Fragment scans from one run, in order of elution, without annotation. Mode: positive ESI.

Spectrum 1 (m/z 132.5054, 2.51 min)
123.1051 (73), 105.0585 (82), 102.0811 (133), 93.0605 (92), 91.0454 (202), 90.9668 (126), 89.0496 (105), 84.0719 (118), 81.0609 (211), 80.0422 (113), 79.0467 (245), 77.0307 (406), 73.0213 (143), 71.0421 (78), 67.0476 (161), 65.0325 (94), 64.9208 (374), 62.9225 (999)

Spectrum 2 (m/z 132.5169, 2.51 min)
123.0809 (104), 102.0913 (117), 93.0682 (97), 91.0537 (235), 90.9751 (133), 89.0595 (167), 84.0795 (105), 81.0701 (185), 80.0507 (97), 79.0537 (157), 77.0381 (380), 73.0279 (158), 71.0482 (96), 69.0697 (111), 67.0534 (250), 65.0379 (154), 64.9266 (424), 62.9284 (999)

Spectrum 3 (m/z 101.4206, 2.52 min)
95.0835 (71), 94.0639 (70), 93.0683 (76), 91.0534 (169), 90.9765 (137), 89.0582 (157), 84.0803 (95), 81.0688 (232), 80.0500 (64), 79.0538 (189), 77.0382 (397), 73.0276 (82), 71.0483 (120), 69.0688 (87), 67.0532 (176), 65.0376 (86), 64.9266 (419), 62.9283 (999)

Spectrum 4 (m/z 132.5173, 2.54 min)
107.0489 (85), 105.0694 (101), 102.0900 (131), 95.0841 (87), 93.0699 (96), 91.0530 (195), 89.0583 (103), 87.0438 (104), 84.0806 (107), 81.0689 (252), 80.0508 (107), 79.0532 (199), 77.0379 (366), 71.0479 (105), 67.0533 (144), 65.0380 (121), 64.9269 (493), 62.9286 (999)

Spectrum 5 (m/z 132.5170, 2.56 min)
123.1155 (91), 123.0791 (112), 102.0907 (109), 95.0853 (113), 93.0683 (96), 91.0537 (245), 89.0585 (133), 84.9592 (110), 84.0810 (98), 81.0696 (245), 79.0541 (249), 77.0377 (293), 72.0800 (91), 71.0489 (99), 67.0539 (241), 65.0377 (144), 64.9267 (380), 62.9283 (999)

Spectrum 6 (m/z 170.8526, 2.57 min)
123.1043 (116), 123.0678 (92), 105.0604 (80), 102.0806 (147), 95.0741 (78), 91.0445 (219), 90.9676 (149), 89.0497 (115), 87.0345 (80), 84.0709 (116), 81.0613 (213), 79.0459 (247), 77.0302 (361), 73.0201 (85), 69.0625 (83), 67.0473 (207), 64.9200 (449), 62.9222 (999)

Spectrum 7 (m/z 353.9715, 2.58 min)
123.1153 (134), 123.0787 (99), 102.0905 (105), 91.0532 (199), 90.9761 (100), 89.0596 (150), 84.0799 (118), 81.0692 (144), 79.0538 (228), 77.0381 (471), 73.0280 (94), 71.0488 (113), 70.0646 (101), 69.0693 (135), 67.0535 (208), 65.0375 (159), 64.9268 (442), 62.9285 (999)

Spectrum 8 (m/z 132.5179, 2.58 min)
123.1158 (107), 123.0803 (117), 102.0915 (97), 95.0840 (103), 93.0689 (105), 91.0536 (214), 90.9748 (87), 89.0592 (147), 84.0801 (160), 81.0692 (259), 79.0540 (134), 77.0382 (295), 70.0652 (89), 69.0686 (94), 67.0536 (185), 65.0385 (90), 64.9267 (447), 62.9285 (999)

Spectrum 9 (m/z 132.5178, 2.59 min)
105.0690 (137), 102.0903 (133), 97.0648 (123), 95.0848 (125), 94.0644 (89), 93.0688 (127), 91.0528 (194), 90.9759 (149), 89.0592 (135), 84.0802 (140), 81.0687 (163), 79.0532 (285), 77.0378 (308), 70.0647 (91), 67.0533 (259), 65.0387 (205), 64.9266 (518), 62.9285 (999)

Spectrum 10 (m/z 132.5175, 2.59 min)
123.1146 (112), 105.0697 (87), 102.0898 (97), 97.0651 (91), 93.0688 (93), 91.0530 (235), 90.9754 (107), 87.0431 (141), 84.0797 (112), 81.0688 (167), 79.0537 (210), 77.0382 (282), 73.0282 (123), 69.0697 (91), 67.0535 (206), 65.0384 (101), 64.9267 (336), 62.9283 (999)

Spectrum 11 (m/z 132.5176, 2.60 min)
123.0787 (104), 119.0841 (107), 102.0907 (132), 93.0696 (101), 91.0531 (250), 90.9753 (148), 89.0593 (163), 84.0801 (144), 81.0687 (184), 79.0536 (257), 77.0379 (453), 72.9359 (102), 70.0648 (102), 69.0693 (108), 67.0538 (245), 65.0383 (145), 64.9263 (567), 62.9285 (999)

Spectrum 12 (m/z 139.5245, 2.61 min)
123.1152 (103), 105.0693 (107), 102.0907 (98), 95.0850 (83), 93.0695 (124), 91.0535 (261), 90.9756 (161), 89.0589 (117), 87.0435 (151), 84.0795 (77), 81.0692 (207), 79.0542 (228), 77.0383 (395), 69.0706 (88), 67.0534 (183), 65.0382 (136), 64.9266 (381), 62.9283 (999)

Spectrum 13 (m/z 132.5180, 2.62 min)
123.0793 (104), 107.0835 (96), 105.0684 (118), 102.0904 (98), 91.0535 (241), 90.9757 (136), 89.0590 (107), 84.0805 (118), 81.0692 (225), 79.0531 (193), 77.0380 (349), 73.0278 (123), 71.0491 (118), 69.0694 (109), 67.0537 (183), 65.0377 (174), 64.9267 (487), 62.9287 (999)

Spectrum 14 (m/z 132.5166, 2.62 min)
123.0799 (115), 112.8947 (91), 105.0683 (127), 102.0899 (112), 97.0649 (100), 95.0862 (105), 91.0542 (259), 90.9757 (144), 89.0589 (123), 87.0426 (89), 84.0806 (119), 81.0693 (208), 79.0543 (197), 77.0380 (306), 67.0532 (194), 65.0377 (94), 64.9265 (445), 62.9284 (999)

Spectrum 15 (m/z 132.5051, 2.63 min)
123.1057 (118), 123.0688 (131), 102.0813 (95), 95.0762 (92), 93.0603 (88), 91.0458 (334), 90.9671 (163), 87.0352 (122), 84.0732 (95), 81.0613 (205), 79.0464 (199), 77.0307 (338), 73.0205 (110), 69.0627 (123), 67.0479 (195), 65.0318 (149), 64.9207 (404), 62.9228 (999)

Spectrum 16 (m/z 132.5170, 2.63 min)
123.1143 (92), 97.0635 (92), 95.0844 (99), 91.0532 (177), 90.9755 (162), 89.0588 (115), 84.0804 (189), 81.0696 (237), 80.0506 (91), 79.0536 (190), 77.0380 (362), 73.0280 (135), 71.0482 (148), 70.0645 (123), 67.0538 (237), 65.0380 (112), 64.9267 (468), 62.9283 (999)

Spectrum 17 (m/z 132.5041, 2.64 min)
123.1040 (93), 105.0580 (159), 97.0537 (109), 93.0596 (142), 91.0445 (215), 90.9669 (107), 89.0501 (167), 87.0347 (124), 84.0717 (108), 81.0612 (215), 79.0462 (220), 77.0304 (383), 71.0420 (90), 69.0622 (122), 67.0466 (238), 65.0320 (131), 64.9201 (403), 62.9223 (999)

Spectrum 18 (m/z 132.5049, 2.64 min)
123.1032 (104), 123.0674 (120), 102.0805 (89), 95.0754 (130), 93.0597 (114), 91.0449 (128), 90.9671 (115), 89.0510 (149), 84.0713 (104), 81.0615 (196), 80.0412 (82), 79.0459 (220), 77.0301 (371), 73.0207 (119), 67.0473 (179), 65.0326 (140), 64.9205 (385), 62.9223 (999)

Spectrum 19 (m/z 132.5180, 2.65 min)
102.0895 (115), 95.0846 (118), 93.0679 (97), 91.0530 (205), 90.9753 (116), 89.0594 (160), 87.0435 (94), 84.0803 (96), 83.0483 (87), 81.0698 (157), 79.0536 (119), 77.0381 (355), 73.0271 (95), 69.0693 (94), 67.0537 (193), 65.0381 (140), 64.9267 (351), 62.9285 (999)

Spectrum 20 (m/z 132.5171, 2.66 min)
119.0842 (102), 105.0682 (106), 102.0904 (115), 95.0846 (124), 93.0695 (104), 91.0534 (137), 90.9758 (173), 89.0595 (162), 81.0695 (118), 79.0531 (252), 77.0383 (370), 73.0271 (101), 71.0487 (111), 70.0646 (109), 67.0540 (133), 65.0381 (143), 64.9266 (400), 62.9286 (999)

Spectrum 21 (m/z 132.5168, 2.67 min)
123.1158 (114), 105.0688 (138), 102.0910 (121), 95.0844 (100), 93.0688 (120), 91.0536 (173), 90.9760 (150), 89.0590 (141), 81.0690 (162), 79.0539 (177), 77.0376 (451), 73.0281 (94), 71.0482 (103), 69.0691 (109), 67.0541 (220), 65.0376 (144), 64.9264 (468), 62.9287 (999)

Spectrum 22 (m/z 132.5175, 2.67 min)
123.1158 (106), 123.0805 (86), 97.0650 (89), 95.0856 (111), 93.0685 (94), 91.0535 (228), 90.9751 (123), 89.0598 (239), 87.0434 (89), 81.0695 (187), 79.0536 (218), 77.0383 (406), 73.0275 (120), 69.0690 (120), 67.0533 (196), 65.0385 (127), 64.9266 (490), 62.9285 (999)

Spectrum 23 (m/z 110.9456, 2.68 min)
102.0901 (147), 97.0639 (85), 94.0655 (105), 93.0684 (161), 91.0535 (150), 90.9754 (110), 89.0585 (167), 87.0429 (94), 84.0802 (97), 81.0692 (215), 80.0497 (86), 79.0535 (208), 77.0382 (312), 71.0484 (112), 67.0529 (245), 65.0389 (109), 64.9272 (363), 62.9285 (999)

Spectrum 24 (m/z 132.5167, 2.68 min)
123.0790 (126), 105.0682 (108), 102.0902 (114), 95.0857 (98), 93.0687 (112), 91.0544 (216), 90.9753 (111), 89.0593 (147), 87.0433 (138), 84.0799 (107), 81.0693 (180), 79.0541 (187), 77.0381 (352), 70.0647 (93), 67.0534 (247), 65.0386 (135), 64.9271 (353), 62.9285 (999)

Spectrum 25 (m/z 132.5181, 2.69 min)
123.0800 (140), 107.0835 (97), 105.0700 (134), 102.0905 (116), 93.0673 (91), 91.0534 (189), 89.0592 (169), 87.0432 (99), 84.0810 (92), 81.0690 (131), 79.0538 (205), 77.0382 (370), 73.0279 (110), 69.0682 (94), 67.0538 (200), 65.0379 (118), 64.9268 (393), 62.9285 (999)

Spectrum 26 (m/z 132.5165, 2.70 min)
123.0794 (155), 109.0641 (111), 102.0902 (107), 95.0835 (119), 93.0679 (108), 91.0536 (245), 90.9752 (156), 89.0587 (177), 87.0436 (124), 84.0799 (102), 81.0683 (203), 79.0535 (263), 77.0381 (324), 73.0275 (106), 67.0533 (194), 65.0380 (180), 64.9268 (462), 62.9284 (999)

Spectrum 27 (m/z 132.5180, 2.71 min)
123.1162 (121), 105.0692 (123), 102.0906 (98), 97.0644 (128), 95.0835 (134), 91.0538 (181), 90.9759 (161), 89.0584 (166), 87.0434 (102), 81.0693 (201), 79.0531 (226), 77.0379 (495), 73.0287 (97), 69.0692 (104), 67.0539 (218), 65.0378 (127), 64.9267 (380), 62.9285 (999)

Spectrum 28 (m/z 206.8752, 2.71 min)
123.1045 (85), 115.0421 (97), 105.0592 (89), 102.0801 (110), 95.0760 (80), 93.0589 (87), 91.0447 (246), 90.9665 (141), 89.0504 (165), 87.0347 (87), 81.0614 (150), 79.0454 (130), 77.0305 (323), 73.0207 (93), 67.0474 (197), 65.0316 (115), 64.9202 (344), 62.9224 (999)

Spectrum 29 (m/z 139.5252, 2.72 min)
123.1157 (136), 123.0801 (122), 105.0686 (100), 102.0903 (156), 97.0640 (105), 91.0538 (330), 90.9757 (108), 89.0585 (135), 84.0804 (119), 81.0688 (258), 79.0536 (251), 77.0376 (425), 73.0278 (168), 71.0473 (109), 67.0535 (184), 65.0381 (142), 64.9264 (390), 62.9285 (999)

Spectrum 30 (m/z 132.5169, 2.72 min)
123.1151 (135), 123.0798 (131), 107.0848 (96), 105.0676 (96), 93.0688 (102), 91.0529 (204), 90.9766 (128), 89.0581 (197), 84.0801 (139), 81.0696 (237), 79.0538 (157), 77.0374 (311), 73.0282 (112), 71.0484 (146), 67.0535 (217), 65.0373 (135), 64.9270 (454), 62.9284 (999)

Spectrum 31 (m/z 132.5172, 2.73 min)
123.1165 (167), 123.0797 (124), 105.0693 (138), 102.0907 (148), 95.0837 (109), 91.0534 (249), 90.9760 (132), 89.0588 (143), 84.0796 (129), 81.0685 (157), 79.0538 (277), 77.0379 (390), 73.0278 (157), 69.0690 (136), 67.0537 (289), 65.0375 (172), 64.9265 (535), 62.9284 (999)

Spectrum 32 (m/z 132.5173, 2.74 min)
123.1158 (129), 119.0830 (94), 105.0686 (97), 102.0913 (140), 95.0847 (110), 93.0695 (141), 91.0524 (195), 90.9757 (128), 87.0427 (112), 84.0801 (103), 81.0690 (215), 79.0537 (154), 77.0378 (330), 71.0485 (144), 67.0530 (183), 65.0383 (93), 64.9268 (463), 62.9287 (999)

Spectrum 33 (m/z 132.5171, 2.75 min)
123.1149 (108), 123.0801 (135), 102.0896 (116), 95.0841 (102), 93.0686 (137), 91.0533 (219), 90.9752 (120), 89.0587 (130), 84.0797 (95), 81.0690 (189), 79.0534 (197), 77.0377 (397), 73.0271 (153), 71.0483 (117), 69.0697 (120), 67.0537 (226), 64.9263 (464), 62.9285 (999)

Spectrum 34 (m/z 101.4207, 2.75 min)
97.0645 (109), 95.0843 (83), 93.0689 (103), 91.0537 (234), 90.9762 (120), 89.0590 (172), 87.0429 (82), 84.0799 (127), 81.0688 (134), 80.0499 (76), 79.0539 (267), 77.0383 (289), 70.0639 (77), 69.0693 (142), 67.0533 (247), 65.0376 (140), 64.9268 (434), 62.9283 (999)

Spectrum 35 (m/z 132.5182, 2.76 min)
123.1164 (117), 123.0796 (114), 105.0685 (109), 95.0848 (143), 94.0656 (113), 91.0538 (181), 90.9758 (97), 89.0585 (133), 87.0432 (145), 81.0692 (149), 79.0539 (247), 77.0382 (406), 73.0273 (92), 71.0484 (119), 67.0535 (176), 65.0380 (130), 64.9266 (474), 62.9285 (999)

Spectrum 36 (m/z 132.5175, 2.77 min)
123.1154 (90), 123.0788 (100), 102.0905 (125), 95.0847 (90), 91.0539 (188), 90.9758 (135), 89.0590 (149), 87.0432 (94), 81.0694 (225), 79.0535 (181), 77.0377 (309), 73.0288 (118), 71.0486 (98), 69.0700 (117), 67.0534 (276), 65.0382 (202), 64.9266 (364), 62.9286 (999)

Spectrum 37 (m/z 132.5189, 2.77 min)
123.0791 (123), 105.0693 (120), 93.0690 (135), 91.0540 (295), 90.9761 (173), 89.0586 (229), 87.0432 (154), 84.0802 (172), 81.0692 (236), 79.0539 (222), 77.0384 (407), 73.0282 (157), 71.0477 (125), 69.0699 (136), 67.0531 (237), 65.0380 (177), 64.9265 (466), 62.9286 (999)

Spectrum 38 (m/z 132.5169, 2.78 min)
123.0803 (108), 102.0903 (98), 95.0858 (107), 93.0686 (83), 91.0535 (147), 90.9763 (116), 89.0597 (147), 87.0442 (98), 84.0804 (102), 81.0689 (139), 79.0533 (247), 77.0378 (439), 71.0486 (136), 69.0700 (96), 67.0542 (177), 65.0379 (114), 64.9266 (370), 62.9286 (999)

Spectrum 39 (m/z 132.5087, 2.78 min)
123.1071 (105), 123.0704 (116), 102.0828 (165), 93.0625 (128), 91.0478 (300), 89.0527 (185), 87.0382 (122), 84.0745 (138), 81.0633 (270), 79.0488 (223), 77.0328 (416), 73.0233 (109), 71.0441 (101), 69.0650 (132), 67.0492 (239), 65.0337 (148), 64.9222 (420), 62.9243 (999)

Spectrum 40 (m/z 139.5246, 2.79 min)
123.1153 (106), 123.0792 (97), 105.0697 (117), 102.0897 (94), 93.0694 (99), 91.0533 (191), 90.9760 (118), 89.0583 (148), 87.0438 (110), 81.0691 (169), 79.0533 (174), 77.0383 (390), 73.0282 (93), 71.0488 (129), 67.0538 (197), 65.0376 (128), 64.9265 (362), 62.9287 (999)

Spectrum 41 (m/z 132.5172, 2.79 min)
123.1161 (125), 119.0844 (118), 105.0685 (105), 102.0900 (105), 93.0689 (115), 91.0532 (248), 90.9755 (163), 89.0592 (190), 84.0803 (136), 81.0696 (115), 79.0536 (160), 77.0380 (389), 73.0268 (119), 71.0484 (159), 67.0537 (167), 65.0375 (132), 64.9266 (462), 62.9284 (999)

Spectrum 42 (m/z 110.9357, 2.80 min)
107.0386 (94), 105.0592 (112), 102.0817 (143), 91.0456 (223), 89.0511 (129), 87.0353 (135), 84.0728 (126), 81.0619 (252), 79.0458 (177), 77.0313 (390), 73.0210 (103), 71.0412 (92), 70.0581 (96), 69.0627 (95), 67.0483 (172), 65.0316 (126), 64.9205 (356), 62.9228 (999)

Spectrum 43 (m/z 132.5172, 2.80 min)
123.1150 (94), 119.0844 (121), 107.0840 (92), 102.0900 (108), 95.0842 (103), 91.0540 (158), 90.9755 (130), 89.0597 (200), 87.0430 (124), 84.0805 (115), 81.0694 (153), 79.0532 (182), 77.0384 (355), 73.0285 (137), 67.0540 (185), 65.0379 (114), 64.9266 (361), 62.9285 (999)

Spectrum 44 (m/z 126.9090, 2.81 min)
123.0700 (117), 102.0821 (160), 95.0769 (120), 93.0621 (157), 91.0464 (221), 89.0511 (136), 87.0365 (113), 84.0737 (136), 81.0622 (172), 79.0474 (282), 77.0321 (459), 73.0224 (103), 70.0600 (101), 69.0633 (106), 67.0477 (169), 65.0322 (157), 64.9212 (433), 62.9234 (999)

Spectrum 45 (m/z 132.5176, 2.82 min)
123.0799 (128), 109.0687 (97), 107.0828 (107), 105.0687 (151), 102.0905 (143), 95.0848 (139), 91.0541 (255), 90.9763 (135), 89.0590 (216), 81.0690 (158), 79.0536 (126), 77.0375 (386), 73.0281 (169), 71.0486 (117), 67.0535 (242), 65.0372 (154), 64.9263 (374), 62.9286 (999)

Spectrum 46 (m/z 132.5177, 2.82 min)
123.0797 (108), 113.0585 (92), 102.0909 (108), 95.0852 (117), 93.0681 (110), 91.0538 (233), 90.9750 (121), 89.0589 (169), 87.0439 (88), 84.0804 (151), 81.0694 (208), 79.0534 (194), 77.0380 (408), 73.0275 (148), 67.0537 (227), 65.0381 (130), 64.9268 (329), 62.9287 (999)

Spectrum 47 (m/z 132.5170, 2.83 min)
123.0792 (118), 107.0493 (114), 105.0689 (109), 102.0906 (171), 95.0847 (119), 91.0539 (166), 90.9759 (160), 89.0589 (204), 87.0425 (111), 81.0690 (207), 80.0487 (115), 79.0538 (182), 77.0381 (286), 73.0274 (140), 71.0483 (138), 67.0536 (230), 64.9267 (370), 62.9284 (999)

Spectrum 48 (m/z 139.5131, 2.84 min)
123.1025 (84), 123.0667 (113), 107.0745 (90), 102.0805 (150), 97.0548 (97), 95.0743 (110), 93.0600 (92), 91.0443 (215), 90.9677 (81), 89.0499 (194), 84.0722 (101), 81.0611 (175), 79.0462 (225), 77.0306 (320), 67.0478 (261), 65.0317 (102), 64.9207 (461), 62.9224 (999)

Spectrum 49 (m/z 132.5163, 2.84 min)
123.1145 (138), 107.0485 (113), 105.0690 (132), 102.0901 (169), 95.0845 (122), 93.0690 (137), 91.0534 (233), 90.9762 (139), 89.0588 (144), 81.0684 (176), 79.0540 (142), 77.0379 (436), 73.0280 (136), 70.0644 (110), 67.0535 (206), 65.0386 (134), 64.9267 (475), 62.9286 (999)

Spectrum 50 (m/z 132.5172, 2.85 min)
123.0793 (141), 102.0900 (146), 93.0677 (109), 91.0540 (211), 90.9767 (76), 89.0590 (127), 87.0431 (102), 84.0800 (79), 81.0693 (200), 80.0501 (87), 79.0535 (232), 77.0380 (306), 73.0274 (88), 71.0482 (84), 67.0535 (227), 65.0378 (98), 64.9265 (363), 62.9284 (999)

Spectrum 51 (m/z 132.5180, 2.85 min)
123.0800 (108), 102.0905 (147), 97.0641 (93), 93.0688 (118), 91.0530 (225), 90.9767 (161), 89.0599 (199), 84.0804 (109), 81.0694 (198), 79.0536 (207), 77.0380 (421), 73.0276 (142), 71.0491 (145), 69.0695 (95), 67.0538 (209), 65.0382 (147), 64.9268 (370), 62.9286 (999)

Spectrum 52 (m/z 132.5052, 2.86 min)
123.0675 (156), 102.0801 (154), 97.0557 (95), 91.0454 (248), 90.9670 (129), 89.0512 (187), 87.0359 (122), 84.0726 (108), 81.0610 (223), 79.0456 (264), 77.0310 (396), 71.0425 (113), 70.0585 (174), 69.0623 (116), 67.0474 (245), 65.0315 (122), 64.9205 (457), 62.9225 (999)

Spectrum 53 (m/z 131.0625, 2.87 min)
123.0676 (148), 102.0814 (141), 93.0603 (141), 91.0448 (285), 90.9672 (143), 89.0505 (131), 87.0352 (166), 84.0726 (115), 81.0612 (152), 79.0452 (290), 77.0307 (390), 73.0212 (121), 71.0418 (142), 69.0634 (116), 67.0471 (221), 65.0315 (132), 64.9201 (473), 62.9227 (999)

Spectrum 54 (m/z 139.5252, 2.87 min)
123.0795 (113), 105.0686 (99), 102.0904 (97), 93.0693 (135), 91.0539 (216), 90.9763 (156), 89.0588 (193), 87.0432 (91), 84.0801 (101), 81.0691 (191), 79.0532 (271), 77.0381 (503), 71.0494 (95), 69.0696 (102), 67.0540 (203), 65.0380 (158), 64.9260 (375), 62.9284 (999)

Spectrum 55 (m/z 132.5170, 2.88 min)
123.0792 (116), 107.0843 (77), 105.0686 (76), 91.0537 (198), 90.9757 (144), 89.0589 (85), 87.0437 (85), 81.0685 (203), 79.0538 (197), 77.0385 (330), 73.0299 (89), 72.9363 (78), 71.0489 (161), 69.0700 (81), 67.0540 (261), 65.0378 (118), 64.9263 (411), 62.9283 (999)

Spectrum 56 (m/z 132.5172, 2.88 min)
123.1162 (126), 123.0796 (94), 105.0674 (105), 102.0909 (101), 93.0693 (94), 91.0537 (159), 90.9756 (135), 89.0588 (137), 84.0802 (114), 81.0689 (196), 79.0533 (226), 77.0382 (370), 73.0282 (109), 71.0491 (121), 67.0535 (221), 65.0381 (146), 64.9267 (396), 62.9287 (999)

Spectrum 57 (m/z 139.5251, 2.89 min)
123.1151 (80), 123.0802 (85), 109.0650 (97), 93.0554 (79), 91.0536 (164), 90.9754 (101), 89.0582 (140), 84.0806 (126), 81.0699 (160), 80.0503 (98), 79.0539 (133), 77.0383 (419), 71.0497 (104), 69.0700 (98), 67.0535 (154), 65.0378 (164), 64.9267 (390), 62.9285 (999)

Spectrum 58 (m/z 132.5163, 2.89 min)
123.1162 (128), 123.0796 (134), 102.0900 (84), 97.0652 (83), 95.0856 (104), 91.0533 (254), 90.9752 (109), 89.0597 (129), 87.0436 (97), 81.0690 (209), 79.0538 (186), 77.0379 (344), 73.0285 (109), 71.0479 (89), 67.0539 (191), 65.0387 (109), 64.9267 (410), 62.9287 (999)

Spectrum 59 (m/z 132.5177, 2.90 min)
123.1155 (114), 119.0840 (106), 105.0692 (107), 93.0694 (136), 91.0537 (334), 90.9758 (126), 89.0598 (182), 81.0694 (214), 80.0499 (105), 79.0534 (202), 77.0375 (380), 73.0282 (116), 71.0493 (130), 69.0687 (106), 67.0540 (282), 65.0380 (125), 64.9266 (487), 62.9286 (999)

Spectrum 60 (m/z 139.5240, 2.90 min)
123.0799 (116), 105.0697 (123), 102.0907 (142), 95.0841 (81), 91.0528 (230), 90.9744 (110), 89.0581 (147), 87.0434 (108), 81.0694 (139), 79.0535 (189), 77.0377 (342), 73.0276 (82), 71.0483 (129), 69.0695 (86), 67.0533 (199), 65.0380 (92), 64.9265 (378), 62.9283 (999)

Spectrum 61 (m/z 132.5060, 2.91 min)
123.1061 (90), 123.0687 (170), 105.0590 (117), 102.0816 (160), 91.0457 (295), 90.9678 (100), 89.0513 (159), 87.0361 (118), 84.0720 (97), 81.0616 (127), 79.0468 (157), 77.0312 (368), 73.0213 (102), 69.0630 (123), 67.0485 (158), 65.0319 (106), 64.9207 (409), 62.9228 (999)

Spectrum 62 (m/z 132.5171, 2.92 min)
123.1147 (114), 123.0801 (154), 109.0637 (98), 105.0689 (116), 102.0910 (127), 93.0686 (151), 91.0538 (270), 89.0592 (155), 87.0436 (107), 81.0699 (200), 79.0540 (213), 77.0386 (305), 70.0646 (115), 69.0701 (101), 67.0544 (160), 65.0383 (160), 64.9266 (379), 62.9285 (999)

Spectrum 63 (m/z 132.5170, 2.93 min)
123.1170 (128), 123.0797 (110), 119.0855 (111), 105.0689 (101), 93.0693 (126), 91.0541 (233), 90.9755 (110), 89.0594 (133), 84.0814 (108), 81.0691 (158), 79.0534 (227), 77.0385 (379), 73.0275 (149), 71.0483 (121), 67.0534 (290), 65.0390 (126), 64.9270 (349), 62.9284 (999)

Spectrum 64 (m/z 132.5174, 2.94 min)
105.0688 (111), 102.0906 (127), 95.0849 (107), 93.0683 (105), 91.0537 (289), 90.9758 (100), 89.0587 (165), 84.0800 (93), 81.0690 (131), 79.0533 (150), 77.0380 (420), 71.0489 (143), 69.0700 (104), 69.0323 (98), 67.0538 (263), 65.0378 (96), 64.9269 (500), 62.9286 (999)

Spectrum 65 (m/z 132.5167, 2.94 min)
123.1161 (94), 123.0815 (107), 121.0998 (112), 105.0699 (112), 95.0842 (90), 93.0686 (76), 91.0536 (184), 90.9761 (86), 89.0591 (161), 87.0429 (74), 81.0691 (304), 79.0534 (206), 77.0380 (269), 73.0284 (143), 67.0539 (230), 65.0376 (176), 64.9267 (409), 62.9284 (999)

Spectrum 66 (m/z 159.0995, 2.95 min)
123.1159 (113), 123.0790 (138), 106.0653 (103), 102.0901 (110), 93.0694 (106), 91.0543 (219), 90.9764 (118), 89.0589 (144), 87.0430 (126), 84.0804 (111), 81.0693 (204), 79.0534 (135), 77.0381 (315), 71.0476 (104), 67.0533 (230), 65.0379 (204), 64.9263 (494), 62.9286 (999)

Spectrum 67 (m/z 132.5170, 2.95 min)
123.1162 (96), 123.0797 (124), 105.0690 (160), 93.0693 (102), 91.0536 (260), 90.9759 (103), 89.0582 (133), 87.0436 (91), 84.0801 (112), 81.0695 (130), 79.0537 (211), 77.0381 (372), 71.0482 (163), 69.0699 (95), 67.0534 (206), 65.0380 (167), 64.9266 (378), 62.9284 (999)

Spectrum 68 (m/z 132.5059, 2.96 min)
123.1040 (105), 123.0673 (126), 109.0567 (95), 105.0604 (127), 95.0755 (105), 91.0449 (250), 90.9674 (98), 89.0510 (182), 84.0722 (106), 81.0612 (178), 79.0468 (230), 77.0309 (289), 71.0428 (105), 69.0626 (123), 67.0474 (221), 65.0322 (166), 64.9206 (503), 62.9226 (999)

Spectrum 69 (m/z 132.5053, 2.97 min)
123.1055 (107), 119.0744 (100), 106.0558 (132), 105.0609 (111), 102.0816 (142), 91.0455 (212), 89.0520 (201), 87.0364 (120), 81.0620 (164), 79.0466 (287), 77.0315 (357), 73.0209 (114), 71.0421 (146), 69.0635 (138), 67.0474 (233), 65.0331 (146), 64.9210 (531), 62.9230 (999)

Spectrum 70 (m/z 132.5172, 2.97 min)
107.0836 (83), 102.0905 (86), 97.0641 (112), 95.0850 (96), 93.0688 (128), 91.0533 (226), 90.9748 (115), 89.0593 (131), 81.0695 (171), 79.0533 (147), 77.0381 (309), 73.0280 (126), 71.0488 (109), 69.0696 (88), 67.0534 (167), 65.0384 (109), 64.9267 (314), 62.9284 (999)

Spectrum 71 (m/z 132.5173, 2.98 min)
123.0803 (95), 105.0691 (157), 102.0919 (87), 95.0854 (94), 93.0689 (80), 91.0532 (216), 90.9755 (179), 89.0595 (100), 84.0818 (78), 81.0691 (149), 79.0537 (147), 77.0380 (289), 71.0483 (107), 69.0695 (82), 67.0532 (159), 65.0377 (131), 64.9266 (362), 62.9285 (999)

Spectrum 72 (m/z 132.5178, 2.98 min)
123.0800 (122), 102.0904 (108), 97.0639 (103), 93.0679 (126), 91.0535 (223), 90.9757 (111), 89.0590 (172), 87.0430 (96), 81.0688 (218), 79.0539 (171), 77.0384 (315), 73.0272 (94), 71.0485 (133), 69.0689 (116), 67.0537 (279), 65.0383 (129), 64.9264 (366), 62.9285 (999)

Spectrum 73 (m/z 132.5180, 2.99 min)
123.1165 (91), 123.0796 (171), 105.0696 (98), 94.0653 (96), 93.0693 (142), 91.0534 (204), 90.9760 (143), 89.0587 (137), 81.0692 (189), 79.0534 (192), 77.0382 (349), 73.0284 (112), 71.0483 (145), 69.0694 (111), 67.0539 (125), 65.0380 (106), 64.9267 (331), 62.9287 (999)

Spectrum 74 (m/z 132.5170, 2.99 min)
105.0697 (96), 102.0913 (124), 95.0847 (139), 93.0696 (128), 91.0537 (210), 90.9755 (144), 89.0593 (180), 87.0425 (95), 81.0699 (219), 79.0537 (192), 77.0382 (287), 73.0277 (146), 71.0480 (135), 69.0689 (120), 67.0537 (258), 65.0383 (93), 64.9267 (410), 62.9285 (999)

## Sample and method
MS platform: 6540 Q-TOF LC/MS
Study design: Each run is a single purified toxin, so there are no biological comparison groups.
Preparation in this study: Purified toxin standards analysed by reverse-phase LC-MS/MS on an Agilent 6540 Q-TOF.
Sample: run type: standard; material: azaspiracid AZA-8
Study: MetaboLights MTBLS599 - GNPS Marine toxins spectral database for dereplication purpose
